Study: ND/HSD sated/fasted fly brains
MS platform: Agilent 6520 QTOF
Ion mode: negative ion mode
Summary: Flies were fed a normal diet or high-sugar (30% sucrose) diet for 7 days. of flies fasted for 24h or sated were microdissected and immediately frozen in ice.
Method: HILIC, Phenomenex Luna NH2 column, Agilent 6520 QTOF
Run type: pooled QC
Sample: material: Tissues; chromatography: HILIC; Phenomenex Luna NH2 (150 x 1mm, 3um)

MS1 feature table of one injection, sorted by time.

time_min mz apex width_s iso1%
11.66 656.630 1.2e3 17 -
11.66 396.935 1.1e3 17 -
11.66 786.491 9.9e2 12 -
11.66 670.584 9.7e2 12 -
11.66 354.920 9.6e2 8 -
11.66 171.180 9.2e2 8 -
11.66 438.922 9.1e2 25 -
11.66 482.842 7.9e2 12 -
11.68 432.764 2.7e3 26 -
11.68 316.932 2.0e3 22 -
11.68 272.924 1.9e3 26 -
11.68 482.709 1.9e3 26 -
11.68 252.875 1.8e3 20 -
11.68 782.493 1.4e3 18 -
11.68 784.497 1.2e3 14 -
11.68 283.017 1.2e3 27 -
11.68 436.926 1.1e3 7 -
11.68 414.875 7.8e2 19 -
11.70 492.717 2.7e3 23 -
11.70 706.015 2.0e3 38 -
11.70 610.626 1.7e3 15 -
11.70 292.889 1.6e3 24 -
11.70 372.811 1.6e3 24 -
11.70 255.276 1.1e3 28 -
11.70 422.755 1.0e3 5 -
11.70 470.756 1.0e3 17 -
11.70 732.502 1.0e3 6 -
11.70 368.790 9.5e2 12 -
11.70 679.539 8.6e2 6 -
11.71 314.938 2.4e3 12 -
11.71 606.632 2.1e3 21 -
11.71 540.676 2.0e3 8 -
11.71 434.761 1.8e3 26 -
11.71 274.922 1.8e3 21 -
11.71 722.996 1.6e3 11 -
11.71 494.715 1.5e3 17 -
11.71 776.482 1.4e3 8 -
11.71 666.584 1.4e3 13 -
11.71 290.892 1.4e3 28 -
11.71 780.488 1.2e3 14 -
11.71 414.801 1.2e3 7 -
11.71 460.972 9.6e2 8 -
11.71 308.837 9.5e2 26 -
11.71 772.491 9.1e2 9 -
11.71 222.041 8.9e2 10 -
11.71 480.708 8.5e2 9 -
11.73 542.661 2.3e3 15 -
11.73 552.671 1.8e3 23 -
11.73 424.752 1.8e3 27 -
11.73 774.480 1.5e3 7 -
11.73 778.477 1.5e3 12 -
11.73 366.797 8.3e2 10 -
11.73 788.465 8.0e2 10 -
11.73 294.886 7.9e2 29 -
11.73 709.986 7.8e2 10 -
11.73 456.884 7.6e2 17 -
11.73 908.360 7.6e2 6 -
11.75 484.705 2.0e3 25 -
11.75 164.080 2.0e3 16 -
11.75 544.659 1.9e3 15 -
11.75 722.507 1.9e3 13 -
11.75 600.621 1.7e3 7 -
11.75 486.701 1.5e3 20 -
11.75 668.581 1.2e3 20 -
11.75 234.928 9.2e2 13 -
11.76 488.721 1.7e3 26 -
11.76 602.613 1.4e3 15 -
11.76 709.494 9.3e2 10 -
11.76 544.297 8.1e2 13 -
11.76 310.834 8.0e2 30 -
11.80 490.679 1.9e3 7 -
11.80 171.181 8.1e2 21 -
11.81 426.749 1.9e3 26 -
11.81 276.975 1.7e3 19 -
11.81 735.488 1.4e3 7 -
11.81 1088.204 1.3e3 28 -
11.81 768.459 9.6e2 16 -
11.81 908.348 9.5e2 29 -
11.81 1029.257 9.3e2 11 -
11.81 941.323 8.9e2 31 -
11.81 1056.231 8.3e2 22 -
11.83 428.705 1.1e3 8 -
11.83 969.298 1.0e3 7 -
11.83 913.334 9.1e2 7 -
11.83 1059.228 7.9e2 30 -
11.83 939.325 7.5e2 27 -
11.85 807.006 2.0e3 41 -
11.85 787.488 1.1e3 24 -
11.85 999.277 1.0e3 20 91
11.88 852.392 2.3e3 31 -
11.88 710.497 2.3e3 19 -
11.88 800.434 2.3e3 22 -
11.88 912.342 2.0e3 28 -
11.88 152.977 1.8e3 15 -
11.88 856.388 1.7e3 19 -
11.88 765.466 1.4e3 12 -
11.88 789.485 1.4e3 25 -
11.88 883.362 1.4e3 18 -
11.88 851.397 1.1e3 12 -
11.88 822.420 1.1e3 14 -
